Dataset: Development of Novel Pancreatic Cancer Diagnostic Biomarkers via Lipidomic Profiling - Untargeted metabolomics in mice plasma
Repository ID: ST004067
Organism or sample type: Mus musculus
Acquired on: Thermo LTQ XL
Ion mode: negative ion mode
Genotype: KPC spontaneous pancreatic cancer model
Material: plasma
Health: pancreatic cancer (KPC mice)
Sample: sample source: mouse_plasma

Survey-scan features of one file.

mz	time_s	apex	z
487.3	347	1.4e6	1
353.3	348	4.4e5	-
115.4	348	1.0e5	-
338.3	348	1.4e6	1
473.3	348	8.5e5	1
531.4	349	2.1e5	-
396.3	349	1.7e5	-
324.3	351	1.1e5	-
115.4	351	8.1e4	-
439.4	351	7.0e4	-
271.2	353	5.1e4	-
250.1	353	5.1e4	-
139.0	355	5.4e4	-
313.3	356	5.1e4	-
327.3	356	4.7e4	-
398.3	356	3.2e5	1
533.3	356	1.6e5	-
719.6	357	2.5e5	1
729.6	357	1.9e5	1
778.6	357	5.8e4	-
699.6	359	1.2e5	-
257.2	359	4.9e4	-
77.2	359	4.8e4	-
249.0	360	6.7e4	-
115.4	360	5.9e4	-
93.5	360	4.9e4	-
313.3	360	4.7e4	-
285.2	361	4.8e4	-
113.0	361	2.0e5	-
299.3	361	6.0e4	-
366.3	362	4.3e5	1
501.3	362	3.4e5	1
414.3	364	3.2e5	1
549.3	364	1.9e5	1
643.6	365	2.2e5	1
653.6	365	1.9e5	1
380.4	369	9.5e5	1
146.0	369	6.1e4	-
398.3	369	6.4e5	1
515.4	369	6.3e5	1
533.3	369	3.3e5	1
414.3	371	3.6e5	1
370.3	371	1.4e5	-
745.5	371	5.4e4	-
549.3	372	2.1e5	1
824.5	375	3.6e4	-
366.3	376	3.5e5	1
501.3	376	3.0e5	1
115.4	376	5.0e4	-
243.2	378	3.7e4	-
473.4	379	4.3e4	-
271.2	380	3.8e4	-
299.3	380	3.7e4	-
285.2	380	3.7e4	-
397.4	380	3.6e4	-
411.4	381	3.8e4	-
313.3	381	3.2e4	-
471.4	386	3.7e4	-
380.4	386	2.1e6	1
515.4	386	1.3e6	1
336.4	386	4.7e4	-
800.5	388	5.8e4	1
600.5	388	3.6e4	-
744.6	389	1.1e5	1
239.1	389	3.3e4	-
850.6	394	3.7e4	-
243.2	394	2.3e4	-
173.0	394	2.4e5	-
201.0	394	2.5e4	-
173.1	395	3.1e4	-
285.2	395	2.3e4	-
299.3	395	2.2e4	-
171.0	395	1.9e4	-
250.1	397	8.5e4	-
827.6	398	3.2e4	-
187.0	400	1.2e5	-
175.0	400	8.9e4	-
826.6	400	6.8e4	-
207.0	400	3.5e4	-
138.0	400	2.3e4	-
423.3	401	3.4e4	-
193.0	403	4.4e4	-
299.3	403	2.4e4	-
285.2	403	2.1e4	-
115.4	403	4.8e4	-
160.9	403	3.5e4	-
153.0	403	2.5e4	-
411.4	403	2.4e4	-
257.2	403	2.3e4	-
243.2	404	2.1e4	-
201.0	404	2.0e4	-
747.6	405	1.0e5	1
138.0	409	1.8e4	-
513.3	411	3.3e4	-
850.6	412	5.2e4	1
207.0	412	3.7e4	-
762.5	413	8.8e4	1
356.3	416	3.0e4	-
103.0	417	1.5e5	-
582.5	417	9.9e4	1
111.0	417	5.4e4	-
153.0	417	2.3e4	-
826.6	417	6.5e4	1
738.5	420	3.5e4	-
803.6	424	3.6e4	-
802.6	427	8.4e4	-
764.5	428	3.6e4	1
313.3	428	1.2e4	-
439.4	428	1.1e4	-
714.5	429	4.8e4	1
285.2	429	1.2e4	-
77.2	432	1.7e4	-
829.6	433	2.7e4	-
747.5	433	2.5e4	-
207.0	434	3.6e4	-
187.0	435	1.0e5	-
175.0	436	8.5e4	-
173.0	438	3.8e5	-
193.0	438	6.0e4	-
160.9	438	5.9e4	-
746.5	438	8.2e4	-
521.3	440	1.8e5	-
496.3	440	1.5e5	-
411.4	440	1.5e5	-
772.5	440	1.0e5	-
113.0	443	2.7e5	-
469.3	444	6.6e5	1
313.3	444	1.5e5	-
243.2	444	1.1e5	-
722.5	444	1.2e6	1
495.3	444	5.3e5	-
115.4	444	1.9e5	-
146.0	444	1.6e5	-
299.3	444	1.6e5	-
303.2	444	1.6e5	-
271.2	444	1.5e5	-
285.2	444	1.4e5	-
327.3	444	1.4e5	-
355.3	444	1.3e5	-
93.5	444	1.3e5	-
257.2	444	1.2e5	-
383.4	444	1.0e5	-
115.4	446	1.6e5	-
515.4	446	1.4e5	-
341.3	446	1.4e5	-
453.4	446	1.4e5	-
724.5	446	1.3e5	-
439.4	446	1.3e5	-
369.3	446	1.3e5	-
467.4	446	1.3e5	-
748.5	446	4.0e5	1
383.3	448	5.2e4	-
160.9	448	6.9e4	-
193.0	448	6.5e4	-
239.1	451	2.7e4	-
113.0	454	5.5e4	-
201.1	454	2.3e4	-
173.1	455	3.6e4	-
812.6	455	2.6e4	-
816.6	456	4.6e4	-
669.6	456	2.2e4	-
138.0	460	2.4e4	-
778.6	460	4.1e4	-
878.6	463	2.3e4	-
145.0	463	2.0e4	-
207.0	464	3.7e4	-
804.6	467	7.9e4	1
153.0	468	1.9e4	-
175.0	469	8.6e4	-
103.0	475	1.6e5	-
854.6	475	5.2e4	1
572.4	476	2.5e4	-
767.5	476	2.2e4	-
766.5	479	4.8e4	-
495.3	479	1.6e4	-
742.5	489	4.3e4	1
187.0	492	1.3e5	-
175.0	492	1.0e5	-
207.0	492	4.1e4	-
145.0	492	2.0e4	-
831.6	492	3.9e4	-
160.9	492	3.4e4	-
774.5	492	2.2e4	-
193.0	494	3.0e4	-
830.6	494	9.2e4	-
201.0	495	2.1e4	-
159.0	495	1.7e4	-
115.4	498	3.5e4	-
115.4	498	3.6e4	-
229.1	498	3.2e4	-
669.6	498	2.4e4	-
145.1	500	2.1e4	-
299.3	500	2.4e4	-
187.1	501	3.2e4	-
201.1	503	2.7e4	-
313.3	504	2.1e4	-
115.4	507	3.6e4	-
103.0	507	3.0e4	-
750.5	507	4.6e4	-
856.6	507	4.5e4	-
